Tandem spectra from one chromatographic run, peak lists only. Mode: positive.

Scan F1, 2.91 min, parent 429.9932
mass/charge = 229.0388, 173.9674, 230.0403, 298.9598, 211.0414, 169.9484, 114.0275, 346.9404, 86.0485, 265.9891, 285.0162, 327.9788, 102.0012, 244.9912, 201.9820, 429.9880, 222.9816, 402.0268
Abund = 100, 22, 22, 14, 11, 9, 8, 8, 7, 7, 7, 7, 6, 6, 6, 6, 6, 6

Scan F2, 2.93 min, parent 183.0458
mass/charge = 183.0431, 159.8840, 147.0133, 177.8921, 166.0203, 127.0542, 171.8681, 102.0429, 123.0234, 148.9285, 136.0126, 113.8917, 141.8891, 156.0572, 160.8874
Abund = 100, 17, 9, 9, 8, 8, 7, 7, 7, 7, 6, 6, 5, 5, 5

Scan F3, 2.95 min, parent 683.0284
mass/charge = 229.9987, 86.0463, 231.0044, 355.0184, 212.9801, 229.0409, 454.0251, 132.9918, 679.9501, 356.0620, 356.0164, 181.8779, 680.9633, 338.7325, 167.0362, 636.4346, 98.0445, 457.9878
Abund = 100, 17, 13, 12, 12, 8, 8, 8, 7, 7, 7, 6, 6, 5, 5, 5, 5, 5

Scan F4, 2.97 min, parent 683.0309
mass/charge = 229.9996, 86.0462, 135.0368, 166.9951, 454.0355, 619.0798, 612.6832, 355.0099, 640.2630, 243.9175, 284.8456, 291.8333, 465.4980, 584.3170, 586.1833, 540.9506, 594.4241, 400.4724
Abund = 100, 27, 11, 10, 10, 10, 9, 9, 9, 9, 8, 8, 8, 8, 8, 8, 8, 8

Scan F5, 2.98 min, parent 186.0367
mass/charge = 163.0313, 145.0330, 181.0381, 164.0315, 127.0265, 126.9717, 160.9819, 180.8326, 98.9247, 181.9931, 78.9733, 84.9079, 112.9654, 182.0302, 162.9205, 100.9360, 119.9826, 146.0304
Abund = 100, 50, 35, 24, 18, 17, 13, 12, 12, 12, 11, 10, 10, 10, 9, 9, 9, 9

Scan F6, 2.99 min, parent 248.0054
mass/charge = 248.0069, 202.0215, 160.0298, 184.0233, 206.0181, 203.0229, 100.0270, 170.9136, 181.9264, 224.9681, 118.0040, 120.0100, 235.9926, 232.8869, 106.9881, 128.8888, 84.9113, 146.0277
Abund = 100, 50, 44, 20, 14, 9, 8, 8, 7, 7, 6, 6, 6, 5, 5, 5, 5, 5

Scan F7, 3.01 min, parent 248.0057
mass/charge = 248.0045, 202.0207, 246.1196, 160.0290, 206.0164, 120.0124, 102.9996, 203.0282, 143.9970, 91.0066, 226.9092, 184.0161, 200.9977, 148.9858, 166.0187, 102.0148, 119.9599, 168.0886
Abund = 100, 63, 41, 31, 20, 10, 7, 6, 6, 5, 5, 5, 5, 5, 5, 4, 4, 4

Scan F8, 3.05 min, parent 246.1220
mass/charge = 246.1212, 153.9936, 162.9922, 228.8254, 120.0070, 228.1169, 98.0028, 164.9686, 203.0042, 227.9848, 94.9551, 144.9555, 128.9156, 210.9200, 124.9228, 93.0144, 187.0232, 195.9704
Abund = 100, 12, 8, 7, 7, 6, 6, 6, 6, 6, 5, 5, 5, 4, 4, 4, 4, 4

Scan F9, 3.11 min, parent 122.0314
mass/charge = 105.0123, 122.0305, 106.0146, 79.0083, 109.9587, 117.8941, 116.9410, 102.9977
Abund = 100, 14, 12, 7, 3, 2, 2, 1

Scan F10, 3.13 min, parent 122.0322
mass/charge = 105.0130, 122.0314, 106.0185, 76.9927, 113.9042, 98.9186, 79.0089, 102.9985
Abund = 100, 24, 14, 4, 3, 3, 2, 2

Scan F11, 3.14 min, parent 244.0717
mass/charge = 226.0690, 198.0861, 83.0377, 120.0189, 214.9135, 110.0384, 145.9061, 163.0731, 227.0772, 183.0680, 221.9331, 111.0584, 153.9979, 138.0573, 82.0188, 144.9302, 154.0441, 102.0354
Abund = 100, 12, 12, 11, 11, 11, 9, 8, 8, 8, 8, 7, 7, 6, 6, 6, 6, 5

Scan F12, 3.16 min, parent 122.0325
mass/charge = 105.0119, 122.0331, 106.0158, 119.9510, 120.0194, 104.9704, 102.9979, 118.9557, 74.9331, 105.0479
Abund = 100, 22, 11, 3, 3, 2, 2, 2, 2, 1

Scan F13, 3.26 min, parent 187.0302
mass/charge = 187.0302, 172.9944, 169.9969, 143.0032, 110.9607, 83.0425, 145.0361, 133.9826, 164.9897, 181.0441, 146.0274, 128.8865, 162.9219
Abund = 100, 19, 16, 14, 12, 12, 11, 11, 11, 10, 8, 7, 7

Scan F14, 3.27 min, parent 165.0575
mass/charge = 111.0587, 138.0584, 82.0204, 149.9999, 84.9113, 96.0259, 113.9845, 141.9795, 132.9919, 141.0000, 137.9902, 128.9946, 138.9290, 95.0340, 102.9201, 121.0402, 126.9845, 83.0366
Abund = 100, 74, 30, 30, 28, 21, 19, 16, 15, 13, 13, 12, 12, 11, 11, 11, 11, 10

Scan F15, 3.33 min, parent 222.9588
mass/charge = 222.9565, 206.9365, 208.9040, 190.9077, 209.9169, 199.8979, 141.8849, 181.9460, 207.9351, 131.9335, 176.8914, 195.0210, 178.8751, 182.9837, 196.9939, 102.8932, 153.9974, 162.8735
Abund = 100, 39, 35, 32, 20, 18, 17, 17, 17, 16, 16, 16, 13, 13, 13, 13, 13, 12

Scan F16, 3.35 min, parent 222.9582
mass/charge = 222.9591, 206.9353, 190.9092, 208.9167, 200.8807, 210.9053, 132.9390, 190.9880, 197.9146, 148.9687, 153.1380, 148.9390, 114.9319, 162.9297, 168.9533, 196.7843, 90.9006
Abund = 100, 24, 20, 11, 10, 10, 9, 9, 7, 7, 7, 5, 5, 5, 5, 4, 4

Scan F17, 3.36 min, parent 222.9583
mass/charge = 222.9571, 166.9600, 208.9118, 98.9194, 132.8741, 120.9160, 207.0788, 163.0303, 91.0040, 132.9487, 165.0207, 118.9412, 170.9303, 159.8914, 104.9336, 114.9806, 170.9522, 181.9999
Abund = 100, 39, 33, 32, 31, 27, 27, 26, 25, 25, 23, 22, 22, 20, 19, 17, 17, 17

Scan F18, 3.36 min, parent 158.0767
mass/charge = 158.0753, 124.9114, 102.0387, 130.9016, 128.8866, 117.8992, 88.8983
Abund = 100, 15, 12, 11, 9, 9, 6

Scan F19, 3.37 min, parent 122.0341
mass/charge = 105.0140, 122.0326, 106.0167, 102.9932, 79.0129
Abund = 100, 15, 10, 2, 2

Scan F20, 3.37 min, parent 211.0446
mass/charge = 211.0441, 98.0104, 153.9942, 86.0460, 183.0631, 155.0792, 138.9392, 151.0748, 185.9947, 150.9858, 187.9618, 143.9279, 200.9084, 139.9945, 96.0273, 76.8840, 141.0088, 182.8724
Abund = 100, 11, 9, 8, 7, 5, 5, 5, 5, 5, 5, 5, 4, 4, 4, 3, 3, 3

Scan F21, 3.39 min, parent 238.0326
mass/charge = 238.0320, 178.0367, 136.0471, 148.0012, 121.0259, 179.0380, 214.0621, 119.0248, 109.0435, 110.0131, 107.0109, 94.9968, 116.9249, 197.0364, 208.8644, 137.0264, 137.0480, 149.0087
Abund = 100, 64, 12, 10, 7, 6, 6, 5, 4, 4, 4, 3, 3, 3, 3, 3, 3, 3

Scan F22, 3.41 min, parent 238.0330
mass/charge = 178.0386, 238.0326, 136.0452, 147.9953, 181.8903, 137.0275, 113.9047, 150.0394, 179.0351, 201.8313, 149.0113
Abund = 100, 66, 20, 11, 9, 9, 9, 8, 7, 6, 5

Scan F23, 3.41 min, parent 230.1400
mass/charge = 230.1395, 181.0110, 146.9767, 226.9551, 155.9515, 196.0332, 80.8999, 159.9386, 133.9000, 204.0140, 183.0085
Abund = 100, 12, 5, 5, 5, 5, 4, 3, 3, 3, 2

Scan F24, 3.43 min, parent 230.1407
mass/charge = 230.1410, 166.9705, 152.8755, 200.8470, 87.0513, 125.0083, 219.9168, 105.0157, 190.9279, 95.0343, 177.0095, 187.0081
Abund = 100, 12, 11, 8, 6, 6, 6, 6, 6, 6, 4, 4

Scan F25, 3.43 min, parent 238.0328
mass/charge = 238.0332, 178.0358, 136.0433, 179.0422, 137.0324, 121.0253, 148.9536, 196.0375, 226.9475, 216.9805, 174.9027, 228.9932, 147.9946, 149.0137, 106.9916, 115.0058, 150.0619, 192.9030
Abund = 100, 45, 8, 8, 4, 4, 3, 3, 3, 3, 3, 2, 2, 2, 2, 2, 2, 2

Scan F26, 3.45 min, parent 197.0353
mass/charge = 197.0347, 124.0501, 153.9981, 96.9885, 184.9791, 171.9527, 180.9668, 181.9623, 83.0409, 94.0139, 153.0354, 158.9030, 182.9364, 169.0626, 177.9675, 156.8995, 181.0645, 98.0170
Abund = 100, 18, 14, 10, 9, 8, 8, 8, 7, 7, 7, 7, 6, 6, 6, 6, 6, 5

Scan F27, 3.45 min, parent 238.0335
mass/charge = 238.0325, 178.0385, 136.0458, 194.0301, 214.9849, 95.0205, 144.9007, 120.8780, 166.0049, 168.9263, 121.0287, 148.0042, 120.0168, 133.0342, 170.9235
Abund = 100, 36, 22, 14, 13, 12, 12, 11, 11, 11, 8, 8, 7, 6, 5

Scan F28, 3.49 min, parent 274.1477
mass/charge = 274.1479, 255.1339, 100.0242, 254.1282, 213.0593, 256.1472, 272.1239, 190.9357, 125.0666, 90.9219, 243.9693, 229.8842, 228.7676, 259.3221, 231.1738, 161.0183, 204.9446, 233.0417
Abund = 100, 12, 8, 7, 6, 6, 6, 5, 5, 5, 5, 5, 4, 4, 4, 4, 4, 4

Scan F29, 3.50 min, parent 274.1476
mass/charge = 274.1483, 255.1331, 226.1345, 116.9290, 235.0197, 254.1365, 101.0261, 230.9579, 106.0333, 115.9798, 271.7484, 204.9124, 190.8973, 169.0145, 256.1422
Abund = 100, 19, 10, 8, 8, 7, 7, 6, 6, 6, 6, 5, 5, 5, 4

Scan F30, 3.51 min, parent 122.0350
mass/charge = 105.0150, 122.0361, 102.9987, 106.0173, 79.0102, 93.0204, 107.0203, 106.8506, 94.9950
Abund = 100, 20, 10, 5, 3, 2, 2, 2, 1

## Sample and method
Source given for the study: Homo sapiens
Instrument: maXis
Study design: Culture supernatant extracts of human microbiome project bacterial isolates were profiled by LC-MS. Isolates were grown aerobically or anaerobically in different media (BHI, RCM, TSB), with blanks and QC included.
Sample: medium: tryptic soy broth; method: C18 reverse phase, positive ESI, maXis Impact HD; extract: SPE, 100% methanol elution; material: culture supernatant; strain: Escherichia coli MS 110-3; setting: aerobic
Title: HMP cultures full set
Repository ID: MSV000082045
